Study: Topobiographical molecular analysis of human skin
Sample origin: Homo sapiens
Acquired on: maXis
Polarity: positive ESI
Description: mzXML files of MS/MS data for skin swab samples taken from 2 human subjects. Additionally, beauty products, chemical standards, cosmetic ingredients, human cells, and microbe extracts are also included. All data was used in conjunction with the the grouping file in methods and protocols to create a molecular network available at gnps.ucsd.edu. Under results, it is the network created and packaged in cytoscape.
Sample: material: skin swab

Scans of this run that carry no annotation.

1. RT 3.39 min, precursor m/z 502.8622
{"mz": [133.085, 177.111, 199.125, 221.138, 232.132, 243.149, 252.164, 254.143, 265.166, 295.691, 339.712, 494.300, 494.803, 495.301],
 "intensity": [68.3, 58.3, 14.3, 28.3, 13.1, 23.5, 12.4, 30.4, 22.0, 16.5, 12.8, 100.0, 34.6, 22.0]}

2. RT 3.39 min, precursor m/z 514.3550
{"mz": [133.086, 177.111, 254.145, 276.152, 494.301, 502.817, 503.316, 503.816, 505.291, 505.796, 511.325, 511.827, 512.329, 512.823],
 "intensity": [23.1, 21.0, 13.0, 11.3, 15.3, 75.3, 61.6, 9.6, 90.2, 41.2, 100.0, 83.0, 38.4, 10.0]}

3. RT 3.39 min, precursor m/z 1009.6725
{"mz": [91.055, 95.085, 96.051, 123.083, 136.074, 226.113, 342.102, 489.166, 701.401, 782.380, 910.309, 1005.618, 1006.586, 1007.839],
 "intensity": [56.5, 56.5, 56.5, 60.9, 58.7, 69.6, 60.9, 100.0, 76.1, 58.7, 76.1, 82.6, 67.4, 97.8]}

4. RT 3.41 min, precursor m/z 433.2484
{"mz": [111.042, 127.076, 132.079, 155.070, 155.102, 181.064, 217.102, 221.084, 223.093, 233.078, 235.091, 272.181, 389.180, 390.182],
 "intensity": [47.8, 40.8, 21.7, 100.0, 19.1, 20.4, 38.9, 19.1, 23.6, 66.9, 24.2, 22.9, 52.9, 22.9]}

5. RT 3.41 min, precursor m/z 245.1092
{"mz": [100.992, 106.029, 129.053, 130.055, 145.016, 158.110, 163.028, 181.062, 182.065, 183.068, 184.043, 202.119, 209.154, 225.143],
 "intensity": [6.4, 6.2, 6.2, 5.8, 22.6, 5.6, 16.9, 100.0, 5.8, 5.8, 5.6, 6.8, 13.5, 12.8]}

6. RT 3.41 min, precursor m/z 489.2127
{"mz": [100.991, 142.975, 145.016, 163.027, 169.012, 181.037, 224.087, 227.132, 251.079, 255.053, 291.073, 293.165, 361.115, 480.791],
 "intensity": [26.2, 13.6, 100.0, 54.0, 21.0, 15.7, 13.6, 15.2, 17.3, 17.3, 24.1, 13.6, 28.8, 14.7]}

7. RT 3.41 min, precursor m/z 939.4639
{"mz": [129.103, 130.103, 197.134, 209.096, 226.122, 251.080, 255.063, 273.065, 291.078, 318.093, 361.115, 489.164, 490.167, 491.166],
 "intensity": [14.9, 7.4, 7.3, 7.9, 16.2, 30.6, 8.6, 20.6, 16.6, 7.3, 18.6, 100.0, 29.1, 9.6]}

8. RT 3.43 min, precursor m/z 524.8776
{"mz": [102.065, 124.084, 133.085, 177.113, 181.054, 221.137, 254.137, 265.164, 274.180, 295.692, 502.809, 516.310, 516.814, 523.295],
 "intensity": [30.9, 30.4, 100.0, 36.1, 32.5, 32.5, 32.5, 33.5, 42.3, 29.9, 30.9, 47.9, 28.4, 47.9]}

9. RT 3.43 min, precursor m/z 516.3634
{"mz": [102.066, 133.086, 137.060, 146.092, 155.099, 177.112, 199.129, 221.135, 243.150, 265.165, 287.176, 288.185, 309.193, 513.271],
 "intensity": [19.2, 56.5, 15.3, 17.3, 34.1, 49.0, 37.7, 100.0, 54.9, 36.1, 24.3, 16.9, 23.5, 16.5]}

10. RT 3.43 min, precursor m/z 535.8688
{"mz": [133.086, 232.128, 254.140, 337.105, 338.105, 516.821, 524.827, 525.327, 525.821, 527.305, 527.805, 533.341, 533.840, 534.342],
 "intensity": [25.6, 9.5, 9.9, 28.0, 13.8, 13.6, 27.4, 39.3, 9.7, 42.2, 16.2, 100.0, 54.2, 36.5]}

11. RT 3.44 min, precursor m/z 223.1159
{"mz": [97.075, 105.037, 109.102, 133.061, 133.102, 139.111, 171.076, 178.074, 187.082, 197.118, 204.102, 207.118, 207.140, 215.021],
 "intensity": [56.8, 54.6, 54.6, 54.6, 56.8, 54.6, 52.3, 54.6, 72.8, 54.6, 56.8, 86.4, 100.0, 56.8]}

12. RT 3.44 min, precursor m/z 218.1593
{"mz": [105.033, 111.045, 129.056, 147.062, 152.081, 155.072, 156.079, 160.995, 183.104, 186.036, 197.073, 201.112, 202.115, 207.052],
 "intensity": [7.9, 21.5, 36.7, 8.5, 7.3, 7.6, 7.9, 7.3, 12.7, 8.2, 8.5, 100.0, 14.6, 7.9]}

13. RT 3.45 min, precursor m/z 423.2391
{"mz": [177.107, 223.094, 224.097, 225.110, 228.077, 236.098, 250.946, 278.102, 325.114, 327.150, 345.087, 346.130, 367.197, 421.250],
 "intensity": [5.9, 100.0, 18.2, 55.5, 5.9, 6.1, 5.5, 5.5, 5.9, 6.1, 6.8, 5.5, 5.5, 6.4]}

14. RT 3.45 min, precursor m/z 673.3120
{"mz": [120.077, 125.056, 133.065, 151.039, 152.042, 169.051, 181.050, 295.086, 313.091, 314.092, 327.155, 328.165, 331.155, 343.103],
 "intensity": [9.6, 9.2, 7.9, 100.0, 13.0, 20.3, 37.3, 8.7, 69.7, 13.2, 12.4, 8.3, 11.9, 11.1]}

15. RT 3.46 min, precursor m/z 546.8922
{"mz": [133.085, 177.111, 221.138, 232.128, 233.076, 265.166, 295.689, 296.190, 298.170, 309.193, 337.101, 353.213, 494.318, 538.324],
 "intensity": [99.6, 83.7, 29.2, 20.2, 32.7, 33.1, 38.5, 29.2, 19.1, 19.1, 75.9, 21.4, 20.2, 100.0]}

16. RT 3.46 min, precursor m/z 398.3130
{"mz": [103.075, 129.090, 133.085, 147.101, 173.120, 174.116, 177.109, 191.127, 217.144, 225.110, 233.075, 235.167, 381.247, 383.214],
 "intensity": [68.3, 28.7, 26.7, 100.0, 28.7, 18.3, 20.8, 20.8, 15.3, 22.3, 17.3, 17.8, 45.0, 21.3]}

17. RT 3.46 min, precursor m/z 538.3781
{"mz": [102.068, 133.084, 177.110, 199.123, 221.138, 243.148, 265.165, 283.173, 309.188, 337.105, 397.234, 494.292, 516.313, 536.291],
 "intensity": [27.2, 100.0, 82.6, 66.3, 71.7, 75.0, 71.7, 31.0, 32.6, 91.8, 25.5, 26.1, 39.1, 29.9]}

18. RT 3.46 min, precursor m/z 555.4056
{"mz": [102.069, 133.086, 151.043, 177.111, 254.145, 546.837, 547.234, 547.337, 547.846, 549.321, 549.819, 550.315, 553.292, 553.325],
 "intensity": [26.0, 70.1, 15.1, 34.1, 15.9, 100.0, 18.2, 61.2, 24.0, 51.9, 31.0, 15.9, 17.4, 27.9]}

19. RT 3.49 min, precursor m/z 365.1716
{"mz": [158.062, 175.097, 188.092, 217.082, 223.099, 243.100, 274.101, 285.078, 307.151, 325.164, 331.762, 333.351, 349.229, 363.175],
 "intensity": [22.3, 20.7, 22.3, 22.3, 31.4, 35.5, 21.5, 21.5, 38.0, 24.0, 23.1, 23.1, 24.8, 100.0]}

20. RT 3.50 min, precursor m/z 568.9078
{"mz": [89.057, 133.086, 199.124, 221.139, 225.082, 265.166, 295.696, 298.164, 361.730, 396.220, 549.320, 560.337, 566.260, 567.302],
 "intensity": [34.4, 100.0, 36.1, 51.6, 51.6, 54.1, 72.1, 52.5, 73.8, 31.2, 43.4, 46.7, 32.8, 82.8]}

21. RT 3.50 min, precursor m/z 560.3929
{"mz": [133.087, 177.109, 199.126, 221.141, 243.151, 265.162, 287.176, 309.187, 331.205, 337.103, 371.221, 397.243, 428.249, 484.263],
 "intensity": [100.0, 22.2, 38.2, 41.7, 37.5, 47.9, 38.9, 34.7, 31.2, 79.2, 35.4, 34.0, 28.5, 24.3]}

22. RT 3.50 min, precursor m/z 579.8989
{"mz": [102.065, 133.085, 267.152, 365.134, 466.249, 568.853, 569.353, 569.846, 571.332, 571.833, 577.298, 577.367, 577.867, 578.366],
 "intensity": [15.0, 22.8, 20.1, 13.8, 13.5, 30.0, 17.4, 12.6, 26.7, 24.0, 17.7, 100.0, 62.5, 30.6]}

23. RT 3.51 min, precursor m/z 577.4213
{"mz": [133.086, 185.086, 225.111, 233.077, 261.112, 337.102, 338.109, 351.217, 353.148, 365.138, 366.136, 568.853, 569.353, 571.319],
 "intensity": [41.3, 32.2, 28.1, 24.8, 43.0, 56.2, 35.5, 24.0, 24.8, 100.0, 25.6, 87.6, 60.3, 55.4]}

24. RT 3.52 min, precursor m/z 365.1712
{"mz": [95.087, 106.033, 130.086, 149.138, 224.095, 231.066, 235.116, 244.142, 265.074, 272.090, 276.040, 349.184, 363.173, 363.214],
 "intensity": [61.5, 64.1, 74.3, 61.5, 69.2, 71.8, 84.6, 84.6, 66.7, 79.5, 66.7, 71.8, 94.9, 100.0]}

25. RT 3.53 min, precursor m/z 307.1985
{"mz": [107.049, 131.050, 132.054, 133.064, 137.095, 139.075, 147.082, 159.080, 161.096, 173.097, 187.113, 189.133, 213.128, 289.188],
 "intensity": [100.0, 92.5, 20.1, 26.2, 9.2, 12.0, 19.6, 22.1, 9.5, 40.5, 26.0, 15.1, 48.0, 13.1]}

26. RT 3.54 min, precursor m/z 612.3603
{"mz": [107.049, 115.038, 133.049, 150.078, 283.169, 284.174, 295.102, 307.171, 308.168, 349.178, 350.187, 357.130, 379.190, 391.189],
 "intensity": [43.8, 25.3, 21.8, 23.1, 100.0, 29.8, 27.8, 67.5, 24.8, 18.5, 20.7, 17.1, 17.6, 17.4]}

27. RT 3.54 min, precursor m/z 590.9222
{"mz": [107.050, 177.111, 187.111, 227.162, 265.165, 283.175, 295.104, 307.170, 349.177, 361.181, 365.133, 391.183, 463.228, 582.840],
 "intensity": [70.2, 38.6, 33.3, 34.2, 47.4, 84.2, 53.5, 100.0, 49.1, 35.1, 35.1, 39.5, 35.1, 52.6]}

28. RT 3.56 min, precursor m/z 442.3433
{"mz": [103.074, 107.047, 147.101, 173.117, 183.060, 188.073, 217.143, 233.075, 235.082, 245.113, 317.112, 425.275, 435.186, 440.233],
 "intensity": [91.2, 39.7, 91.2, 55.9, 55.9, 48.5, 38.2, 91.2, 52.9, 41.2, 39.7, 100.0, 39.7, 47.1]}

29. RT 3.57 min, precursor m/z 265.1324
{"mz": [115.054, 129.066, 145.064, 147.043, 173.059, 175.039, 190.061, 203.069, 205.085, 206.088, 207.137, 217.083, 218.089, 263.126],
 "intensity": [29.7, 13.0, 41.6, 37.5, 98.5, 14.5, 53.2, 20.1, 100.0, 21.6, 16.0, 55.4, 16.7, 14.5]}

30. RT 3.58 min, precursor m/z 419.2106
{"mz": [115.054, 156.056, 167.070, 173.059, 174.067, 190.065, 205.085, 217.085, 235.094, 265.106, 330.109, 351.122, 383.147, 401.161],
 "intensity": [20.3, 39.0, 26.4, 26.7, 17.5, 25.4, 100.0, 34.1, 45.7, 24.9, 16.8, 17.3, 41.5, 22.2]}

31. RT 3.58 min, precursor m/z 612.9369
{"mz": [167.074, 196.128, 211.076, 254.154, 281.156, 282.160, 299.165, 305.159, 318.203, 353.156, 461.218, 610.287, 611.294, 611.362],
 "intensity": [50.0, 56.3, 100.0, 51.6, 71.9, 56.3, 50.0, 54.7, 50.0, 54.7, 68.8, 57.8, 70.3, 56.3]}

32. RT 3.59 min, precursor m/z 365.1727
{"mz": [97.030, 109.067, 109.100, 149.094, 166.104, 170.120, 208.239, 243.096, 249.106, 253.105, 293.213, 307.152, 331.191, 363.181],
 "intensity": [51.8, 48.2, 78.6, 48.2, 55.4, 44.6, 50.0, 51.8, 64.3, 53.6, 58.9, 67.8, 80.4, 100.0]}

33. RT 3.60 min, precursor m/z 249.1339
{"mz": [94.984, 128.069, 129.075, 135.091, 135.116, 136.070, 143.036, 176.050, 177.054, 198.085, 201.170, 203.097, 220.101, 247.080],
 "intensity": [96.4, 100.0, 92.9, 78.6, 82.1, 82.1, 92.9, 78.6, 82.1, 78.6, 96.4, 82.1, 89.3, 85.7]}

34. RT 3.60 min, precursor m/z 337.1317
{"mz": [139.044, 144.109, 169.082, 179.100, 181.085, 203.066, 207.097, 211.144, 221.042, 261.191, 265.144, 292.202, 320.189, 335.180],
 "intensity": [15.3, 16.8, 16.8, 17.6, 21.4, 21.4, 16.0, 19.8, 16.8, 19.8, 26.7, 16.0, 16.0, 100.0]}

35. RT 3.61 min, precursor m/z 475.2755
{"mz": [147.055, 183.103, 201.057, 211.097, 211.167, 225.114, 245.144, 249.109, 249.142, 250.116, 277.151, 363.677, 441.271, 473.196],
 "intensity": [7.2, 6.4, 6.4, 6.2, 7.0, 7.0, 6.4, 100.0, 9.6, 19.3, 6.7, 6.7, 6.4, 16.9]}

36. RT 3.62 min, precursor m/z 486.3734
{"mz": [103.075, 129.090, 133.086, 147.101, 148.105, 173.116, 177.110, 258.106, 262.175, 279.180, 305.181, 453.340, 462.278, 469.296],
 "intensity": [100.0, 95.9, 55.4, 78.3, 37.8, 41.9, 52.7, 37.8, 50.0, 50.0, 43.2, 39.2, 41.9, 87.8]}

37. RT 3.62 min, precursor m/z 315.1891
{"mz": [105.033, 107.050, 133.067, 145.063, 149.059, 150.062, 171.107, 186.066, 211.121, 217.149, 237.087, 253.088, 263.136, 266.209],
 "intensity": [31.6, 29.4, 8.6, 5.8, 100.0, 7.7, 7.3, 6.2, 6.4, 5.5, 7.7, 5.8, 6.6, 6.2]}

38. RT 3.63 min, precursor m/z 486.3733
{"mz": [103.073, 117.090, 129.090, 133.083, 147.099, 173.117, 177.114, 191.133, 293.206, 309.195, 453.278, 459.896, 469.300, 484.230],
 "intensity": [33.5, 30.4, 41.6, 20.5, 100.0, 21.1, 48.5, 26.7, 22.4, 19.3, 21.1, 17.4, 45.3, 25.5]}

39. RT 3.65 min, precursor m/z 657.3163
{"mz": [107.050, 133.065, 140.045, 153.056, 181.049, 182.054, 183.053, 199.064, 233.114, 283.083, 321.155, 322.149, 343.101, 344.104],
 "intensity": [13.3, 12.1, 9.9, 8.1, 100.0, 10.9, 8.1, 10.1, 7.1, 8.1, 7.9, 8.5, 38.7, 7.3]}

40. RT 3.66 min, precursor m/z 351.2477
{"mz": [108.093, 123.120, 125.056, 125.096, 151.100, 233.147, 251.085, 258.147, 285.193, 292.138, 313.180, 335.198, 349.163, 349.195],
 "intensity": [21.6, 21.6, 21.6, 41.4, 22.5, 20.7, 26.1, 21.6, 20.7, 24.3, 22.5, 22.5, 75.7, 100.0]}

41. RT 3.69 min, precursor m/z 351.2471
{"mz": [105.028, 151.098, 181.072, 211.097, 223.100, 247.122, 254.119, 259.206, 263.089, 307.129, 331.209, 342.153, 349.162, 349.200],
 "intensity": [19.6, 26.6, 20.3, 18.9, 18.9, 21.0, 20.3, 20.3, 35.0, 21.0, 20.3, 22.4, 21.7, 100.0]}

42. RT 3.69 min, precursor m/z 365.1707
{"mz": [123.044, 151.093, 155.105, 161.056, 195.098, 196.100, 211.064, 225.111, 247.087, 247.175, 267.163, 329.160, 363.174, 363.221],
 "intensity": [11.1, 8.9, 17.7, 9.5, 100.0, 12.0, 12.0, 11.1, 18.0, 8.9, 11.4, 10.8, 28.2, 12.0]}

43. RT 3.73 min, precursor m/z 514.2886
{"mz": [111.041, 166.089, 217.106, 219.079, 261.132, 281.113, 323.175, 391.146, 392.157, 435.180, 497.213, 498.214, 499.215, 511.266],
 "intensity": [20.3, 17.6, 19.7, 31.0, 15.2, 34.1, 20.0, 11.7, 14.1, 16.2, 100.0, 31.4, 21.7, 13.8]}

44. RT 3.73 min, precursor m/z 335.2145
{"mz": [110.076, 116.986, 141.044, 142.054, 149.061, 150.062, 159.080, 173.116, 227.105, 235.112, 274.088, 298.205, 333.133, 333.172],
 "intensity": [32.9, 40.5, 35.4, 30.4, 100.0, 49.4, 32.9, 31.6, 30.4, 34.2, 34.2, 30.4, 49.4, 46.8]}

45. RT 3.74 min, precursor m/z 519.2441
{"mz": [125.056, 191.074, 276.060, 300.117, 333.144, 337.112, 371.170, 401.081, 419.176, 466.155, 498.491, 499.006, 517.268, 517.319],
 "intensity": [38.1, 39.7, 42.9, 42.9, 38.1, 71.4, 38.1, 38.1, 39.7, 41.3, 68.2, 44.5, 100.0, 63.5]}

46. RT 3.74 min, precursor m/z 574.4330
{"mz": [133.084, 141.072, 147.099, 147.125, 227.165, 233.081, 276.169, 281.137, 291.197, 337.101, 365.136, 557.356, 558.358, 571.292],
 "intensity": [57.5, 26.7, 30.8, 25.8, 32.5, 47.5, 23.3, 35.0, 24.2, 47.5, 100.0, 23.3, 24.2, 25.0]}

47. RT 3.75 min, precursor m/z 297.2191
{"mz": [128.062, 166.078, 194.072, 199.077, 209.114, 211.074, 223.076, 237.091, 238.098, 251.136, 261.124, 279.137, 280.141, 281.144],
 "intensity": [31.0, 45.8, 48.6, 38.7, 34.5, 61.3, 34.5, 57.7, 36.6, 28.2, 39.4, 100.0, 51.4, 28.2]}

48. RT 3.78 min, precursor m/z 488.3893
{"mz": [123.085, 133.090, 147.102, 149.060, 155.077, 175.128, 191.126, 227.122, 285.132, 354.159, 455.227, 471.313, 472.324, 486.281],
 "intensity": [31.8, 32.9, 100.0, 32.9, 32.9, 40.9, 53.4, 43.2, 43.2, 31.8, 51.1, 94.3, 65.9, 36.4]}

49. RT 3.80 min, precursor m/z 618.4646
{"mz": [103.074, 107.047, 130.093, 147.079, 147.102, 177.114, 247.134, 422.745, 519.039, 531.663, 550.803, 581.318, 584.856, 601.370],
 "intensity": [63.0, 42.5, 54.8, 60.3, 100.0, 42.5, 41.1, 41.1, 38.4, 41.1, 47.9, 46.6, 39.7, 65.7]}

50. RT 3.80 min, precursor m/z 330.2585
{"mz": [105.034, 116.063, 149.059, 209.118, 210.119, 236.948, 260.097, 265.084, 277.190, 278.195, 295.190, 296.194, 301.072, 328.140],
 "intensity": [23.6, 9.2, 100.0, 41.1, 12.4, 9.2, 8.6, 8.6, 14.3, 8.9, 76.1, 23.6, 8.6, 8.6]}

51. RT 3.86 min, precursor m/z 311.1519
{"mz": [105.033, 125.098, 160.988, 179.001, 197.009, 214.074, 215.021, 223.079, 224.082, 232.084, 269.064, 275.206, 291.192, 293.209],
 "intensity": [27.1, 18.9, 9.9, 15.9, 15.2, 10.9, 11.9, 100.0, 9.2, 26.1, 7.5, 10.4, 8.2, 14.7]}

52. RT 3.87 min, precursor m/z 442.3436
{"mz": [103.075, 104.079, 113.101, 117.091, 133.084, 147.103, 164.094, 191.125, 221.167, 222.126, 247.081, 257.133, 279.177, 407.301],
 "intensity": [78.3, 40.6, 27.4, 24.5, 56.6, 100.0, 24.5, 40.6, 26.4, 25.5, 30.2, 26.4, 32.1, 27.4]}

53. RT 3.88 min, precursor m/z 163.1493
{"mz": [105.033, 106.036],
 "intensity": [100.0, 5.6]}

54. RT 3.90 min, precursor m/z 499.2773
{"mz": [261.109, 262.113, 334.663, 337.103, 404.201, 497.317],
 "intensity": [100.0, 23.6, 4.1, 15.2, 4.1, 4.1]}

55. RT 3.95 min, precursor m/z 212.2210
{"mz": [84.114, 101.063, 105.034, 106.038, 111.044, 115.054, 129.055, 135.119, 149.060, 150.058, 155.145, 156.059, 156.151, 159.114],
 "intensity": [19.8, 33.0, 100.0, 44.6, 41.3, 25.6, 51.2, 33.0, 62.8, 32.2, 49.6, 24.0, 20.7, 21.5]}

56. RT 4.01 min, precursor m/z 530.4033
{"mz": [103.076, 124.080, 139.046, 147.102, 148.103, 166.089, 171.102, 177.110, 261.107, 337.104, 353.225, 415.162, 527.181, 528.193],
 "intensity": [72.6, 54.7, 33.7, 100.0, 31.6, 35.8, 42.1, 48.4, 38.9, 34.7, 41.1, 48.4, 45.3, 40.0]}

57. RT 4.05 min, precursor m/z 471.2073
{"mz": [199.071, 233.080, 236.080, 237.159, 254.113, 261.111, 262.110, 268.136, 318.122, 376.738, 411.227, 429.164, 436.328, 439.265],
 "intensity": [18.8, 33.6, 25.0, 23.4, 20.3, 100.0, 23.4, 20.3, 27.4, 20.3, 19.5, 21.1, 21.1, 25.8]}

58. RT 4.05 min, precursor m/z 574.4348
{"mz": [141.112, 147.102, 160.991, 179.004, 197.014, 251.962, 254.146, 261.109, 267.155, 337.105, 338.104, 340.068, 358.084, 520.295],
 "intensity": [30.5, 24.7, 18.8, 30.5, 22.7, 20.1, 19.5, 92.8, 22.7, 100.0, 48.7, 25.3, 22.7, 24.7]}

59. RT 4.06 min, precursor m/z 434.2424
{"mz": [101.057, 111.042, 113.059, 155.070, 156.072, 173.079, 185.119, 211.066, 217.107, 288.159, 345.149, 371.171, 389.180, 390.187],
 "intensity": [19.5, 27.1, 30.5, 100.0, 18.1, 55.7, 23.3, 15.2, 40.4, 28.6, 22.8, 15.2, 82.8, 18.6]}

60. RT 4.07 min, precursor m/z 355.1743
{"mz": [105.029, 124.091, 147.103, 163.020, 165.094, 167.041, 197.079, 211.066, 225.116, 236.081, 258.102, 273.060, 273.782, 337.180],
 "intensity": [18.8, 11.2, 11.7, 11.2, 11.7, 11.7, 11.7, 16.1, 13.0, 100.0, 49.3, 30.1, 13.9, 14.4]}

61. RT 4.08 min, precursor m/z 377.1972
{"mz": [149.051, 160.992, 161.104, 179.001, 192.076, 225.117, 237.043, 258.102, 258.179, 259.099, 277.079, 295.078, 313.097, 375.239],
 "intensity": [6.2, 8.6, 6.7, 9.1, 6.4, 7.2, 6.2, 100.0, 6.9, 12.6, 10.3, 9.8, 10.3, 9.1]}

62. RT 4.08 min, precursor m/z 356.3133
{"mz": [117.067, 123.037, 123.120, 140.144, 163.074, 167.138, 177.073, 183.117, 185.116, 236.078, 258.099, 336.209, 339.126, 354.231],
 "intensity": [36.0, 30.7, 41.3, 73.3, 53.3, 33.3, 32.0, 32.0, 48.0, 58.7, 100.0, 34.7, 52.0, 42.7]}

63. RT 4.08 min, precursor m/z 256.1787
{"mz": [105.033, 117.093, 123.044, 133.015, 153.080, 163.075, 164.079, 193.121, 196.109, 197.009, 220.210, 239.128],
 "intensity": [23.6, 9.3, 8.3, 4.3, 4.2, 100.0, 30.7, 4.0, 4.2, 5.2, 5.2, 6.4]}

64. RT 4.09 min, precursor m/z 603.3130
{"mz": [261.110, 262.112, 269.101, 365.136, 366.140, 367.136],
 "intensity": [10.2, 7.5, 4.4, 100.0, 15.4, 7.3]}

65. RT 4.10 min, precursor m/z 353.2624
{"mz": [100.991, 120.995, 141.024, 145.017, 155.073, 164.030, 236.076, 267.100, 273.065, 289.111, 290.113, 300.104, 322.116, 351.175],
 "intensity": [19.7, 9.1, 6.9, 7.1, 14.2, 6.3, 9.5, 8.3, 15.0, 100.0, 14.0, 17.0, 34.7, 6.5]}

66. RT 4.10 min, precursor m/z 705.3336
{"mz": [100.992, 145.016, 163.027, 207.053, 251.081, 255.055, 256.058, 273.064, 274.064, 275.070, 291.075, 353.124, 365.141, 375.157],
 "intensity": [6.9, 28.5, 13.6, 6.3, 100.0, 23.3, 9.7, 45.5, 16.2, 11.2, 25.7, 8.8, 7.3, 6.5]}

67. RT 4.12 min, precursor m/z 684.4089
{"mz": [111.043, 155.070, 173.081, 217.107, 261.133, 323.171, 353.227, 433.207, 434.212, 539.270, 561.253, 649.309, 650.307, 667.316],
 "intensity": [23.6, 78.6, 42.0, 44.8, 18.1, 28.4, 22.8, 100.0, 19.2, 23.6, 16.5, 55.4, 24.0, 23.6]}

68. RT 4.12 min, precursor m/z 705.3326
{"mz": [125.096, 133.103, 145.018, 163.029, 173.061, 181.041, 251.080, 252.084, 255.054, 261.130, 273.061, 291.073, 365.134, 375.216],
 "intensity": [6.0, 7.8, 19.9, 13.2, 6.2, 6.2, 100.0, 10.9, 15.2, 6.2, 35.1, 12.9, 22.9, 8.5]}

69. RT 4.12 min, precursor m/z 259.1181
{"mz": [81.976, 105.035, 117.060, 123.116, 138.936, 149.056, 155.112, 163.075, 164.080, 199.170, 217.086, 233.141, 239.093, 241.000],
 "intensity": [77.8, 66.7, 66.7, 63.9, 69.4, 77.8, 72.2, 94.4, 100.0, 66.7, 69.4, 86.1, 63.9, 69.4]}

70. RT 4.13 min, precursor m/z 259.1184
{"mz": [105.033, 109.096, 119.088, 120.086, 137.030, 154.051, 163.078, 164.075, 173.079, 198.113, 202.104, 207.139, 208.138, 243.097],
 "intensity": [100.0, 55.8, 55.8, 60.5, 53.5, 55.8, 60.5, 86.0, 53.5, 60.5, 58.1, 53.5, 51.1, 60.5]}

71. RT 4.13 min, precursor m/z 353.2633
{"mz": [109.098, 120.075, 123.072, 131.084, 163.114, 179.108, 229.067, 267.105, 289.114, 315.189, 322.124, 329.178, 351.175, 351.214],
 "intensity": [18.3, 16.8, 22.2, 18.3, 18.3, 17.6, 18.3, 19.1, 47.4, 28.2, 19.1, 17.6, 31.3, 100.0]}

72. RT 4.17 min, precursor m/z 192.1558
{"mz": [105.033, 119.049, 120.053, 123.044, 131.057, 133.109, 135.114, 151.070, 151.956, 153.061, 157.089, 172.092, 175.099, 185.051],
 "intensity": [67.8, 100.0, 12.2, 9.4, 7.7, 7.7, 13.3, 9.4, 8.7, 8.0, 9.1, 8.7, 8.7, 8.4]}

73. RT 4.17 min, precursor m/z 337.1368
{"mz": [120.996, 129.086, 140.077, 152.817, 159.109, 175.155, 181.132, 187.006, 222.082, 293.174, 294.017, 328.144, 335.174, 335.219],
 "intensity": [19.5, 23.0, 20.4, 21.2, 20.4, 20.4, 22.1, 21.2, 21.2, 31.0, 22.1, 20.4, 49.6, 100.0]}

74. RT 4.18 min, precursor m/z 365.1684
{"mz": [123.065, 129.057, 149.099, 158.055, 162.120, 167.108, 176.151, 178.988, 180.113, 293.209, 309.210, 311.223, 349.241, 363.212],
 "intensity": [65.7, 71.4, 74.3, 71.4, 71.4, 65.7, 65.7, 68.6, 82.9, 82.9, 68.6, 82.9, 88.6, 100.0]}

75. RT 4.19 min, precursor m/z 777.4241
{"mz": [131.084, 177.092, 191.081, 283.158, 357.128, 433.220, 433.314, 465.261, 467.470, 473.203, 497.297, 643.704, 689.285, 773.386],
 "intensity": [84.3, 64.7, 100.0, 56.9, 58.8, 74.5, 66.7, 64.7, 62.7, 72.5, 72.5, 62.7, 86.3, 62.7]}

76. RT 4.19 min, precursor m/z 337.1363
{"mz": [113.975, 115.059, 139.112, 151.075, 177.076, 193.163, 237.126, 252.015, 273.206, 293.169, 295.034, 333.206, 335.178, 335.220],
 "intensity": [31.9, 42.0, 40.6, 34.8, 42.0, 40.6, 43.5, 34.8, 37.7, 42.0, 40.6, 34.8, 52.2, 100.0]}

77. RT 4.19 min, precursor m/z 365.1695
{"mz": [99.044, 105.069, 120.058, 171.099, 205.126, 219.137, 225.171, 236.086, 239.129, 243.096, 282.082, 308.193, 348.219, 363.172],
 "intensity": [83.9, 80.6, 74.2, 74.2, 74.2, 77.4, 90.3, 77.4, 90.3, 74.2, 80.6, 74.2, 80.6, 100.0]}

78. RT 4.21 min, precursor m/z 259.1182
{"mz": [97.065, 103.081, 123.115, 147.084, 160.991, 163.075, 164.082, 165.079, 167.141, 201.161, 217.084, 226.121, 230.097, 238.085],
 "intensity": [47.6, 49.2, 41.3, 38.1, 38.1, 42.9, 100.0, 58.7, 54.0, 36.5, 61.9, 44.5, 36.5, 36.5]}

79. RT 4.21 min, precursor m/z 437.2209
{"mz": [142.076, 159.021, 175.114, 177.129, 181.048, 201.091, 223.096, 235.134, 299.043, 317.138, 377.158, 378.154, 435.236, 435.278],
 "intensity": [20.0, 16.7, 19.3, 17.3, 38.0, 18.0, 20.0, 23.3, 22.0, 31.3, 100.0, 26.7, 29.3, 40.7]}

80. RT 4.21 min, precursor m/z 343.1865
{"mz": [105.034, 106.038, 121.100, 151.072, 163.074, 167.144, 197.012, 242.118, 243.122, 273.098, 275.116, 293.189, 299.116, 341.152],
 "intensity": [29.3, 10.6, 6.5, 7.0, 100.0, 10.3, 6.8, 6.8, 7.0, 6.8, 6.8, 9.2, 6.8, 8.7]}

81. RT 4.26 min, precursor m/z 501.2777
{"mz": [102.071, 133.088, 177.107, 199.124, 261.109, 262.114, 265.135, 293.179, 361.104, 361.206, 384.153, 437.246, 498.205, 499.216],
 "intensity": [13.7, 13.7, 8.5, 15.0, 100.0, 11.4, 14.0, 8.5, 9.1, 9.1, 10.5, 8.8, 11.1, 11.1]}

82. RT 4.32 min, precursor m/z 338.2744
{"mz": [97.069, 110.069, 131.052, 145.108, 149.056, 154.133, 156.077, 211.098, 243.097, 291.680, 304.150, 321.176, 321.208, 330.132],
 "intensity": [27.9, 87.5, 29.8, 28.9, 25.0, 25.0, 100.0, 57.7, 25.0, 28.9, 27.9, 26.0, 30.8, 27.9]}

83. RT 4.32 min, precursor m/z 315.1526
{"mz": [94.915, 105.033, 107.050, 137.135, 139.133, 142.130, 149.059, 150.065, 167.097, 190.121, 208.036, 214.162, 235.155, 297.155],
 "intensity": [5.8, 27.0, 12.9, 5.8, 6.2, 6.0, 100.0, 11.1, 5.6, 6.9, 5.8, 5.6, 5.8, 6.2]}

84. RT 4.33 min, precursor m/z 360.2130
{"mz": [100.074, 105.032, 106.036, 140.999, 163.076, 164.080, 167.015, 167.067, 217.105, 235.136, 305.268, 309.206, 320.182, 345.195],
 "intensity": [5.0, 17.6, 9.3, 6.0, 100.0, 13.9, 6.6, 5.2, 6.2, 5.8, 5.4, 7.9, 5.6, 5.8]}

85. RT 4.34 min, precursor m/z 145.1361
{"mz": [97.042, 97.988, 102.894, 103.075, 104.010, 104.076, 109.101, 111.084, 111.109, 115.075, 117.054, 117.091, 118.095, 127.114],
 "intensity": [8.2, 7.1, 7.1, 100.0, 7.1, 21.0, 31.0, 10.0, 8.2, 56.6, 10.3, 81.8, 15.3, 13.9]}

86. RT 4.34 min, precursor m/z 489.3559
{"mz": [141.980, 183.070, 201.078, 219.091, 237.102, 245.142, 266.157, 284.116, 327.182, 345.194, 363.207, 364.201, 381.209, 435.241],
 "intensity": [11.4, 16.5, 30.0, 19.0, 16.5, 11.8, 12.7, 12.7, 13.1, 51.9, 100.0, 29.5, 19.4, 11.8]}

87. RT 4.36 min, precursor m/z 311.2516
{"mz": [105.031, 137.093, 139.111, 143.087, 151.112, 155.106, 165.126, 195.143, 209.117, 265.217, 275.200, 291.199, 293.209, 294.217],
 "intensity": [21.0, 14.9, 19.6, 15.2, 25.0, 16.3, 15.6, 14.9, 15.9, 16.7, 33.3, 17.7, 100.0, 23.2]}

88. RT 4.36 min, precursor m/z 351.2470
{"mz": [105.069, 115.050, 119.021, 134.989, 160.991, 163.013, 205.072, 216.090, 242.121, 247.075, 278.215, 313.103, 318.292, 349.198],
 "intensity": [23.6, 19.8, 19.8, 24.5, 25.5, 21.7, 26.4, 25.5, 26.4, 34.0, 33.0, 25.5, 28.3, 100.0]}

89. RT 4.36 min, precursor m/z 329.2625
{"mz": [105.036, 109.100, 139.111, 149.060, 151.111, 155.106, 157.123, 195.140, 211.133, 275.205, 293.210, 294.213, 311.223, 312.228],
 "intensity": [31.5, 25.1, 22.0, 67.1, 15.3, 49.5, 27.5, 17.6, 16.9, 34.2, 100.0, 23.4, 40.0, 22.0]}

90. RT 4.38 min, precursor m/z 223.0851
{"mz": [99.044, 105.029, 118.997, 177.044, 180.976, 181.064, 191.005, 191.990, 193.005, 196.971, 207.033, 208.031, 209.011, 210.013],
 "intensity": [18.1, 21.3, 22.0, 18.9, 37.8, 21.3, 27.6, 19.7, 19.7, 29.9, 100.0, 52.0, 70.8, 28.3]}

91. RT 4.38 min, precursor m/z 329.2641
{"mz": [105.034, 111.044, 121.101, 140.112, 149.059, 157.120, 163.112, 209.152, 211.132, 275.195, 293.210, 294.212, 295.222, 296.231],
 "intensity": [23.7, 10.6, 13.1, 10.6, 100.0, 19.1, 11.4, 11.4, 21.6, 19.9, 39.0, 21.6, 12.7, 18.2]}
